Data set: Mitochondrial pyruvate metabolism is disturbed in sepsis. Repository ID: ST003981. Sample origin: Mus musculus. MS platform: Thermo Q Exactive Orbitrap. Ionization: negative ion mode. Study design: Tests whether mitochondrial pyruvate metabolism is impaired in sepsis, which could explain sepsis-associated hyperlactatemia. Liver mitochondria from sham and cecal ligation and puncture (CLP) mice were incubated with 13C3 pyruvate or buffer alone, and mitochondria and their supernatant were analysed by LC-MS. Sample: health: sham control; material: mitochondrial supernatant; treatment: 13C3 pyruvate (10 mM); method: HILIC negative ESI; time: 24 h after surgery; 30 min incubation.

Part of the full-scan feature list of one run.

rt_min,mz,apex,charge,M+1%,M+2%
10.53,202.024,8.5e5,-,-,-
10.53,313.023,4.8e5,-,-,-
10.55,216.048,1.7e6,-,-,-
10.56,200.016,6.0e6,-,-,-
10.56,170.043,6.9e5,-,-,-
10.56,214.032,3.5e5,-,-,-
10.58,176.909,5.0e5,-,-,-
10.58,282.019,3.3e5,-,-,-
10.59,155.002,7.6e6,-,-,-
10.59,117.056,5.4e6,-,-,-
10.63,146.966,1.1e6,-,-,-
10.63,170.910,3.1e5,-,-,-
10.65,318.227,1.8e6,-,-,-
10.67,155.002,9.9e6,-,-,-
10.67,234.975,6.1e6,1,5,35
10.67,185.043,4.0e6,-,-,-
10.67,235.973,3.8e6,1,6,-
10.67,201.025,1.7e6,-,-,-
10.67,302.232,1.6e6,-,-,-
10.67,213.038,1.3e6,-,-,-
10.67,217.002,1.3e6,-,-,-
10.67,300.126,1.0e6,-,-,-
10.67,118.927,8.4e5,-,-,-
10.67,401.129,7.1e5,-,-,-
10.67,240.870,7.0e5,-,-,-
10.67,317.975,6.4e5,-,-,-
10.67,157.012,5.5e5,-,-,-
10.67,156.991,5.1e5,-,-,-
10.67,237.871,4.9e5,-,-,-
10.67,208.950,4.1e5,-,-,-
10.67,184.007,3.9e5,-,-,-
10.67,316.977,3.7e5,-,-,-
10.67,324.176,3.6e5,-,-,-
10.67,271.939,3.5e5,-,-,-
10.67,240.123,3.2e5,-,-,-
10.67,346.294,3.1e5,-,-,-
10.67,239.871,3.1e5,-,-,-
10.67,238.968,3.1e5,-,-,-
10.68,319.230,3.6e5,-,-,-
10.70,199.028,3.1e5,-,-,-
10.71,127.001,2.2e6,-,-,-
10.71,146.966,9.9e5,-,-,-
10.71,139.038,7.5e5,-,-,-
10.71,171.030,6.2e5,-,-,-
10.71,199.058,5.8e5,-,-,-
10.71,147.030,5.0e5,-,-,-
10.71,141.019,4.0e5,-,-,-
10.71,178.973,3.5e5,-,-,-
10.74,262.129,3.7e5,-,-,-
10.75,130.944,1.1e7,-,-,-
10.75,145.062,9.6e5,-,-,-
10.75,116.972,4.9e5,-,-,-
10.75,171.027,4.4e5,-,-,-
10.75,169.050,4.1e5,-,-,-
10.75,174.908,3.4e5,-,-,-
10.76,89.024,4.4e6,-,-,-
10.77,199.022,3.2e5,-,-,-
10.78,155.035,3.8e5,-,-,-
10.79,223.019,1.7e6,-,-,-
10.79,159.122,4.7e5,-,-,-
10.80,194.095,8.4e5,-,-,-
10.81,101.024,1.1e7,-,-,-
10.81,204.087,9.9e6,-,-,-
10.81,117.056,6.8e6,-,-,-
10.81,86.061,7.4e5,-,-,-
10.81,238.869,4.6e5,-,-,-
10.81,234.134,2.0e6,-,-,-
10.81,210.090,6.8e5,-,-,-
10.81,158.893,4.6e5,-,-,-
10.82,143.991,1.9e6,-,-,-
10.85,169.050,4.2e5,-,-,-
10.86,251.014,5.9e5,-,-,-
10.86,167.032,4.3e5,-,-,-
10.86,124.984,4.0e5,-,-,-
10.86,156.999,3.6e5,-,-,-
10.88,146.966,1.1e6,-,-,-
10.88,144.967,3.1e5,-,-,-
10.89,171.986,2.0e6,-,-,-
10.89,147.030,4.5e5,-,-,-
10.93,100.934,7.8e6,-,-,-
10.93,197.006,2.3e6,-,-,-
10.93,161.914,1.6e6,-,-,-
10.93,155.035,4.1e5,-,-,-
10.93,170.015,3.7e5,-,-,-
10.94,418.225,4.3e5,-,-,-
10.95,118.059,4.3e5,-,-,-
10.96,182.996,5.6e5,-,-,-
11.00,146.966,9.3e5,-,-,-
11.00,136.061,3.3e5,-,-,-
11.01,186.150,3.5e5,-,-,-
11.04,147.030,4.9e5,-,-,-
11.05,240.124,3.4e5,-,-,-
11.07,155.002,1.0e7,-,-,-
11.07,169.012,6.2e6,-,-,-
11.07,201.957,4.1e5,-,-,-
11.08,100.934,7.3e6,-,-,-
11.08,122.025,4.9e6,-,-,-
11.08,390.230,1.3e6,-,-,-
11.08,240.123,3.2e5,-,-,-
11.10,204.087,7.8e6,-,-,-
11.11,89.013,3.4e5,-,-,-
11.12,158.893,4.0e5,-,-,-
11.15,155.002,9.6e6,-,-,-
11.15,156.001,5.4e5,-,-,-
11.19,205.071,1.5e6,-,-,-
11.22,172.061,5.0e5,-,-,-
11.22,240.123,3.8e5,-,-,-
11.26,100.934,8.0e6,-,-,-
11.26,116.921,3.8e6,-,-,-
11.26,205.091,1.6e6,-,-,-
11.26,160.061,1.4e6,-,-,-
11.26,216.160,3.4e5,-,-,-
11.26,305.022,3.2e5,-,-,-
11.27,147.030,4.6e5,-,-,-
11.28,155.035,5.0e5,-,-,-
11.28,240.123,4.0e5,-,-,-
11.30,158.893,4.0e5,-,-,-
11.36,240.123,4.3e5,-,-,-
11.40,240.123,3.6e5,-,-,-
11.40,286.089,3.1e5,-,-,-
11.44,147.030,4.2e5,-,-,-
11.45,188.093,2.3e6,-,-,-
11.45,240.123,4.2e5,-,-,-
11.46,158.119,5.1e6,-,-,-
11.47,142.020,1.4e6,-,-,-
11.47,240.048,3.7e5,-,-,-
11.52,88.004,6.4e5,-,-,-
11.52,174.019,5.2e5,-,-,-
11.52,158.893,3.8e5,-,-,-
11.55,155.002,1.0e7,-,-,-
11.55,170.082,3.4e6,-,-,-
11.56,158.046,1.1e6,-,-,-
11.61,166.087,2.9e6,1,11,-
11.61,232.118,3.6e5,-,-,-
11.63,153.056,8.0e5,-,-,-
11.63,100.934,8.6e6,-,-,-
11.63,246.134,4.3e5,-,-,-
11.64,203.056,3.0e6,1,9,-
11.64,147.030,4.1e5,-,-,-
11.65,170.046,3.5e5,-,-,-
11.66,142.051,1.8e6,-,-,-
11.66,99.009,1.7e6,-,-,-
11.66,156.067,1.5e6,-,-,-
11.67,240.124,4.7e5,-,-,-
11.68,100.934,8.3e6,-,-,-
11.71,212.075,9.4e6,-,-,-
11.71,155.035,8.0e5,-,-,-
11.72,100.934,8.5e6,-,-,-
11.73,133.051,2.2e6,-,-,-
11.73,111.045,5.0e5,-,-,-
11.73,147.030,4.0e5,-,-,-
11.73,185.065,3.1e5,-,-,-
11.76,184.061,3.7e6,-,-,-
11.84,114.020,6.9e5,-,-,-
11.85,147.030,3.5e5,-,-,-
11.87,186.002,3.3e5,-,-,-
11.89,167.020,3.1e5,-,-,-
11.90,211.022,7.7e5,-,-,-
11.90,265.030,4.7e5,-,-,-
11.92,224.092,4.2e5,-,-,-
11.93,185.045,1.0e6,-,-,-
11.93,153.056,8.1e5,-,-,-
11.93,233.102,6.7e5,-,-,-
11.93,240.124,4.7e5,-,-,-
11.93,197.012,4.2e5,-,-,-
11.93,147.030,3.9e5,-,-,-
11.93,189.040,3.4e5,-,-,-
11.97,432.241,3.5e5,-,-,-
11.99,200.165,2.2e6,-,-,-
11.99,126.056,5.1e5,-,-,-
12.00,116.035,9.8e5,-,-,-
12.00,123.045,7.6e5,-,-,-
12.03,227.041,6.8e5,-,-,-
12.04,353.156,4.3e5,-,-,-
12.05,139.040,4.0e5,-,-,-
12.05,141.019,3.8e5,-,-,-
12.05,201.169,3.1e5,-,-,-
12.06,200.056,3.9e5,-,-,-
12.12,100.934,8.2e6,-,-,-
12.15,214.071,5.0e5,-,-,-
12.15,147.030,4.0e5,-,-,-
12.15,109.066,3.9e5,-,-,-
12.16,147.066,2.1e6,-,-,-
12.18,218.103,3.6e6,1,10,-
12.23,147.030,4.1e5,-,-,-
12.24,189.077,1.7e6,-,-,-
12.24,220.082,9.6e5,-,-,-
12.30,212.075,1.1e7,-,-,-
12.30,100.934,8.7e6,-,-,-
12.30,103.029,4.3e5,-,-,-
12.31,183.027,4.7e6,1,7,-
12.31,187.061,3.4e6,1,10,-
12.31,234.098,2.5e6,1,10,-
12.31,214.071,4.0e5,-,-,-
12.32,87.044,6.5e5,-,-,-
12.33,352.156,6.5e6,1,14,-
12.33,350.162,3.7e5,-,-,-
12.36,225.038,9.3e5,-,-,-
12.37,344.169,3.6e5,-,-,-
12.37,158.893,3.6e5,-,-,-
